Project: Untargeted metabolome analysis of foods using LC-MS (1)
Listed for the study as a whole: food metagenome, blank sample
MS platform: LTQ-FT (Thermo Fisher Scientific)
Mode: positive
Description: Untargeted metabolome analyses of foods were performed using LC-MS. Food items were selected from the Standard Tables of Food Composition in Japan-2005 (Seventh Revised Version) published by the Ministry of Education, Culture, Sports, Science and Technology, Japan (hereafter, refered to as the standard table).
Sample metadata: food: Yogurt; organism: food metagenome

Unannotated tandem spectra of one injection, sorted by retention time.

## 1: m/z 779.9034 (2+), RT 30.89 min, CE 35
n,M/Z,I
1,748.182,1000
2,1260.684,383
3,706.994,317
4,1261.763,172
5,680.547,142
6,707.642,139
7,1000.516,130
8,1196.741,130
9,631.057,129
10,1055.636,91

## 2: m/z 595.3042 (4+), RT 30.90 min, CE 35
n,M/Z,I
1,749.714,1000
2,743.772,793
3,677.726,391
4,739.655,327
5,541.530,267
6,1951.545,244
7,533.953,237
8,695.661,198
9,555.055,186
10,733.761,182

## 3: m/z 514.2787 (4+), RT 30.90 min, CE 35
n,M/Z,I
1,641.731,1000
2,635.871,154
3,604.002,98
4,796.317,93
5,537.934,44
6,632.466,42
7,505.771,39

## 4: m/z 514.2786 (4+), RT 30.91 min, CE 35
n,M/Z,I
1,641.609,1000
2,1985.228,157
3,635.661,157
4,603.974,103
5,537.973,69
6,796.073,58
7,642.479,53
8,796.697,50
9,505.736,45
10,1881.277,40

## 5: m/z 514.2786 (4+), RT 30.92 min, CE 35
n,M/Z,I
1,641.708,1000
2,635.761,134
3,603.966,90
4,796.281,81
5,537.868,53
6,494.243,39
7,632.366,31

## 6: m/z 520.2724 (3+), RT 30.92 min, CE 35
n,M/Z,I
1,707.258,1000
2,602.111,137
3,708.107,105
4,471.784,95
5,462.568,83
6,501.041,40

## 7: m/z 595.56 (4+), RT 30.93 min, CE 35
n,M/Z,I
1,743.705,1000
2,749.639,875
3,677.707,425
4,541.567,339
5,739.634,265
6,727.768,227
7,737.574,224
8,695.661,215
9,533.880,208
10,733.781,175

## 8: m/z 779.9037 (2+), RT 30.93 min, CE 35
n,M/Z,I
1,748.234,1000
2,707.100,341
3,1260.665,306
4,1261.769,162
5,1000.566,119
6,631.058,97
7,1055.667,91
8,680.584,90
9,1196.693,86
10,771.409,73

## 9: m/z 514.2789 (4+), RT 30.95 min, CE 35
n,M/Z,I
1,641.732,1000
2,635.729,170
3,604.014,110
4,796.334,104
5,537.867,54
6,632.384,47
7,505.677,42
8,1973.475,31

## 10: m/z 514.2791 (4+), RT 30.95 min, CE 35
n,M/Z,I
1,641.629,1000
2,635.719,130
3,603.948,112
4,796.053,63
5,537.899,51
6,1850.204,48
7,505.781,44
8,1973.486,36
9,642.894,34
10,1916.287,32

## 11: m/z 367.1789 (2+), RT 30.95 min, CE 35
n,M/Z,I
1,358.217,1000
2,485.317,729
3,249.112,289
4,586.365,282
5,349.357,273
6,221.059,172
7,486.342,84
8,361.429,81
9,312.345,73
10,596.342,51

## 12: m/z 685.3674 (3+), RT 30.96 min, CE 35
n,M/Z,I
1,961.801,1000
2,806.252,839
3,641.663,806
4,796.241,725
5,862.336,638
6,1976.320,504
7,905.238,436
8,635.698,367
9,853.741,363
10,803.746,329

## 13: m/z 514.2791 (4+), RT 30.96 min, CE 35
n,M/Z,I
1,641.763,1000
2,1978.189,109
3,796.326,105
4,635.615,102
5,604.055,77
6,505.823,43
7,538.000,40
8,636.352,40

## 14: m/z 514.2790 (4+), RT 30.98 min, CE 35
n,M/Z,I
1,641.608,1000
2,635.630,142
3,796.285,113
4,603.894,103
5,1982.948,88
6,505.695,51
7,1919.414,42
8,632.399,38
9,642.366,34
10,537.827,34

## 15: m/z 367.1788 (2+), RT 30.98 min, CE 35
n,M/Z,I
1,358.100,1000
2,485.282,707
3,586.330,293
4,249.026,260
5,221.105,167
6,349.217,160
7,358.870,104
8,361.401,91
9,596.365,71
10,312.194,63

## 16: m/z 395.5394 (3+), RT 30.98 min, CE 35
n,M/Z,I
1,384.046,1000
2,519.998,177
3,337.430,48
4,469.522,40
5,511.054,38
6,489.390,37
7,346.863,37
8,378.229,35
9,374.654,32

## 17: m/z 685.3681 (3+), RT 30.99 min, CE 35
n,M/Z,I
1,641.789,1000
2,806.253,858
3,961.927,771
4,796.245,569
5,862.365,506
6,853.818,396
7,1989.528,317
8,905.145,246
9,635.997,243
10,664.341,228

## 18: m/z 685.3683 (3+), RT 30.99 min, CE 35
n,M/Z,I
1,961.831,1000
2,641.665,958
3,806.243,909
4,796.218,674
5,862.333,665
6,905.327,521
7,635.594,381
8,853.370,372
9,1969.761,279
10,803.752,253

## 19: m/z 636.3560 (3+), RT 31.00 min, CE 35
n,M/Z,I
1,575.245,1000
2,862.329,675
3,888.280,626
4,531.213,604
5,744.463,536
6,796.349,510
7,569.604,296
8,592.502,252
9,732.450,226
10,739.894,183

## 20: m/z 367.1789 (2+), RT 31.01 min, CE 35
n,M/Z,I
1,358.319,1000
2,485.310,731
3,586.394,291
4,249.071,288
5,357.590,285
6,349.322,242
7,221.144,167
8,361.356,105
9,312.424,82
10,348.608,68

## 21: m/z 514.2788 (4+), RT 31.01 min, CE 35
n,M/Z,I
1,641.813,1000
2,635.821,167
3,603.965,80
4,796.326,64
5,505.889,50
6,537.933,46
7,1964.283,43

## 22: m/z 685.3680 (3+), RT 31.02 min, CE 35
n,M/Z,I
1,961.789,1000
2,641.787,754
3,806.217,723
4,862.374,626
5,635.748,522
6,905.317,372
7,1947.244,337
8,796.774,323
9,796.023,295
10,853.783,279

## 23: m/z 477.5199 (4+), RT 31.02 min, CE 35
n,M/Z,I
1,592.713,1000
2,531.354,194
3,586.754,176
4,796.419,158
5,554.989,100
6,469.087,32

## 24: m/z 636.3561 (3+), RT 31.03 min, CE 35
n,M/Z,I
1,575.333,1000
2,862.353,660
3,531.340,633
4,888.318,616
5,796.268,597
6,569.582,410
7,732.541,240
8,831.807,210
9,733.285,172
10,592.466,162

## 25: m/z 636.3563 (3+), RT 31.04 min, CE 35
n,M/Z,I
1,575.185,1000
2,862.269,699
3,888.309,698
4,796.261,637
5,531.256,581
6,569.478,426
7,732.722,393
8,744.308,292
9,592.609,262
10,831.818,239

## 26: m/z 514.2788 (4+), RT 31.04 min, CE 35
n,M/Z,I
1,641.799,1000
2,635.790,135
3,796.350,88
4,604.026,79
5,1969.758,64
6,1977.420,61
7,537.997,40
8,505.848,34

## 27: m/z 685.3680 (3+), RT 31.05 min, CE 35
n,M/Z,I
1,806.269,1000
2,641.810,783
3,962.328,617
4,862.341,603
5,961.660,472
6,796.743,372
7,905.321,359
8,636.154,318
9,796.093,283
10,664.423,250

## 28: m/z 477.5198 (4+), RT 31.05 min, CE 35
n,M/Z,I
1,592.812,1000
2,531.414,206
3,586.750,159
4,796.347,99
5,554.908,75
6,592.200,54
7,797.138,43
8,468.952,42
9,575.340,35

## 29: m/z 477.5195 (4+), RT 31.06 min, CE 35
n,M/Z,I
1,592.624,1000
2,531.257,309
3,796.320,187
4,586.583,153
5,554.918,117
6,468.949,43
7,575.171,33
8,630.942,30

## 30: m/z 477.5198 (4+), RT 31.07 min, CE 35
n,M/Z,I
1,592.518,1000
2,531.193,315
3,796.224,195
4,586.551,148
5,554.812,119
6,575.228,45
7,583.362,34
